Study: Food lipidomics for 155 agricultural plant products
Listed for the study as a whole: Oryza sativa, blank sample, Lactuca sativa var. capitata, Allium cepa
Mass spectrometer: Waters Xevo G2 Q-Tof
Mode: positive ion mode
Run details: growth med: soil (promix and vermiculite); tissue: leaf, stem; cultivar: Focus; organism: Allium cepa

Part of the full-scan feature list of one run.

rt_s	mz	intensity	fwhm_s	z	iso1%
560	719.728	1.4e3	6	-	-
560	690.516	5.0e2	7	-	-
560	759.585	4.0e2	4	-	-
560	733.728	3.2e2	2	-	-
560	784.593	2.8e2	2	-	-
561	871.576	1.4e3	17	1	68
561	721.678	5.9e2	3	-	-
561	423.410	5.6e2	1	-	-
561	777.798	2.7e2	2	-	-
561	866.828	6.5e2	5	-	-
561	780.553	5.4e2	2	-	-
561	943.838	4.3e2	5	-	-
561	765.789	3.9e2	1	-	-
561	818.783	1.1e3	4	1	63
561	690.495	1.0e3	2	-	-
561	866.807	5.7e2	5	-	-
561	545.512	5.6e2	2	-	-
561	370.358	4.6e2	3	-	-
561	785.539	4.5e2	2	-	-
561	171.150	3.3e2	4	-	-
562	720.733	8.5e2	6	-	-
562	167.034	6.8e2	2	-	-
562	750.767	5.2e2	6	-	-
562	778.794	2.9e2	3	-	-
562	783.529	2.7e2	2	-	-
562	696.652	1.2e3	4	1	36
562	1371.259	5.0e2	3	-	-
562	537.451	3.7e2	2	-	-
562	740.727	3.0e2	3	-	-
562	736.770	9.5e2	2	-	-
562	149.026	7.7e2	4	-	-
562	545.504	6.1e2	2	1	35
562	784.582	3.7e2	3	-	-
562	872.645	3.3e2	2	-	-
562	784.548	4.4e2	2	-	-
562	947.856	3.7e2	2	-	-
562	747.750	3.0e2	2	-	-
563	758.579	5.0e2	4	-	-
563	537.437	4.7e2	11	-	-
563	1372.297	4.5e2	4	-	-
563	819.761	4.4e2	2	-	-
563	820.779	3.7e2	2	-	-
563	736.671	3.2e2	1	-	-
563	575.504	3.0e2	1	-	-
563	111.090	2.7e2	3	-	-
563	147.931	9.7e2	19	-	-
563	893.544	7.2e2	4	-	-
563	872.789	5.4e2	3	-	-
563	833.779	5.0e2	1	-	-
563	338.338	4.8e2	2	-	-
563	946.865	9.5e2	4	-	-
563	909.790	3.8e2	3	-	-
563	720.652	3.5e2	3	-	-
563	691.511	2.9e2	7	-	-
563	782.566	7.9e2	7	-	-
563	785.514	4.1e2	1	-	-
563	860.816	2.6e2	3	-	-
564	735.695	6.1e2	3	-	-
564	690.517	5.2e2	3	-	-
564	844.786	4.0e2	5	-	-
564	715.503	2.7e2	7	-	-
564	895.548	2.7e2	3	-	-
564	188.960	6.4e2	7	-	-
564	873.583	2.9e2	2	-	-
564	690.485	3.9e2	3	-	-
564	783.577	3.1e2	4	-	-
565	919.649	1.3e3	6	1	56
565	872.818	1.0e3	5	1	35
565	906.837	8.3e2	3	-	-
566	369.349	1.2e3	5	-	-
566	920.639	7.2e2	3	-	-
566	906.879	4.4e2	3	-	-
566	922.668	6.4e2	4	-	-
566	932.860	6.1e2	6	-	-
566	993.835	4.4e2	3	-	-
567	149.020	9.2e2	8	-	-
567	188.956	8.3e2	9	-	-
567	945.861	6.2e2	1	-	-
567	992.856	4.6e2	3	-	-
567	668.627	4.5e2	5	-	-
567	921.605	4.2e2	5	-	-
567	536.445	8.1e2	2	-	-
567	980.860	6.5e2	5	-	-
567	922.630	5.1e2	4	1	48
567	981.885	4.2e2	4	-	-
567	784.563	2.8e2	2	-	-
567	758.565	8.2e2	6	-	-
567	338.343	4.0e2	4	-	-
567	871.804	9.5e2	2	-	-
567	613.569	5.6e2	5	-	-
567	170.123	5.3e2	2	-	-
567	870.812	4.4e2	2	-	-
567	972.884	3.3e2	4	-	-
568	279.157	6.2e2	2	-	-
568	866.815	4.7e2	4	-	-
568	907.521	4.5e2	2	-	-
568	833.770	3.9e2	2	-	-
568	568.583	3.0e2	3	-	-
568	395.366	7.3e2	3	-	-
568	688.494	6.7e2	6	-	-
568	782.576	4.8e2	4	-	-
568	111.092	3.8e2	3	-	-
568	169.133	3.1e2	2	-	-
568	908.850	2.6e2	3	-	-
569	769.763	1.3e3	3	-	-
569	930.866	1.0e3	2	-	-
569	129.103	5.1e2	3	-	-
569	892.844	4.6e2	2	-	-
569	819.774	4.4e2	7	-	-
569	956.857	4.1e2	2	-	-
569	1426.359	3.3e2	2	-	-
569	871.589	8.1e2	2	-	-
569	969.862	4.3e2	4	-	-
569	167.037	3.1e2	2	-	-
569	832.792	1.2e3	2	-	-
569	871.786	6.1e2	3	-	-
569	241.202	3.5e2	4	-	-
570	818.776	1.1e3	4	-	-
570	871.559	1.0e3	2	1	76
570	396.370	3.3e2	2	-	-
570	691.516	2.8e2	2	-	-
570	859.811	6.1e2	3	-	-
570	758.572	5.1e2	7	-	-
570	784.589	3.1e2	2	-	-
570	1424.385	2.7e2	2	-	-
570	908.835	5.4e2	4	-	-
570	780.557	3.2e2	3	-	-
570	546.514	8.1e2	6	1	30
570	860.805	6.2e2	2	-	-
570	892.531	2.7e2	7	-	-
571	871.571	1.3e3	4	-	-
571	397.387	5.7e2	2	-	-
571	909.824	4.5e2	1	-	-
571	170.129	1.2e3	16	-	-
571	1425.378	6.4e2	2	-	-
571	167.032	6.4e2	2	-	-
571	893.564	5.3e2	1	-	-
571	818.760	7.5e2	2	-	-
571	782.567	5.5e2	3	-	-
571	338.337	4.5e2	1	-	-
571	907.522	3.1e2	2	-	-
572	395.362	4.4e2	2	-	-
572	968.861	4.2e2	3	-	-
572	719.453	2.6e2	3	-	-
572	1148.996	3.0e2	2	-	-
572	1151.004	2.9e2	3	-	-
572	769.763	6.4e2	2	-	-
572	241.200	2.8e2	2	-	-
572	819.755	2.6e2	2	-	-
573	716.523	5.2e2	7	-	-
573	931.842	8.5e2	4	-	-
573	958.885	4.8e2	1	-	-
573	1149.013	3.8e2	4	-	-
573	691.520	3.1e2	2	-	-
573	712.489	2.9e2	2	-	-
573	932.865	3.6e2	2	-	-
573	691.502	3.2e2	3	-	-
574	892.840	4.4e2	1	-	-
574	1428.378	3.8e2	3	-	-
574	1096.754	3.5e2	2	-	-
574	190.956	9.5e2	10	-	-
574	714.512	5.8e2	2	-	-
574	545.517	5.5e2	2	-	-
574	392.291	5.3e2	2	-	-
574	369.349	3.8e2	1	-	-
574	907.529	3.0e2	3	-	-
574	411.404	2.6e2	2	-	-
575	1009.885	4.2e2	2	-	-
575	1047.937	1.3e3	2	-	-
575	1096.787	8.1e2	2	-	-
575	931.862	6.7e2	3	-	-
575	768.749	4.7e2	2	-	-
575	1095.752	4.4e2	3	-	-
575	409.385	4.3e2	3	-	-
575	228.194	3.3e2	2	-	-
575	962.797	3.2e2	2	-	-
575	1034.914	2.7e2	4	-	-
575	536.442	9.7e2	2	-	-
575	894.533	8.8e2	1	-	-
575	118.087	4.5e2	2	-	-
575	1095.781	6.9e2	2	-	-
575	1123.999	2.9e2	2	-	-
576	872.572	9.8e2	4	-	-
576	719.457	4.5e2	1	-	-
576	961.820	4.1e2	3	-	-
576	1097.761	8.3e2	3	1	65
576	871.548	4.2e2	2	-	-
576	1011.851	3.0e2	4	-	-
577	690.496	9.1e2	2	-	-
577	714.505	7.3e2	4	1	34
577	169.132	5.2e2	2	-	-
577	759.554	2.6e2	3	-	-
577	871.579	1.5e3	3	1	51
577	893.537	5.0e2	5	-	-
577	949.889	3.7e2	2	-	-
577	1112.777	3.0e2	2	-	-
577	782.537	5.9e2	2	-	-
577	167.030	3.1e2	2	-	-
578	147.932	9.9e2	9	-	-
578	1097.777	8.1e2	2	-	-
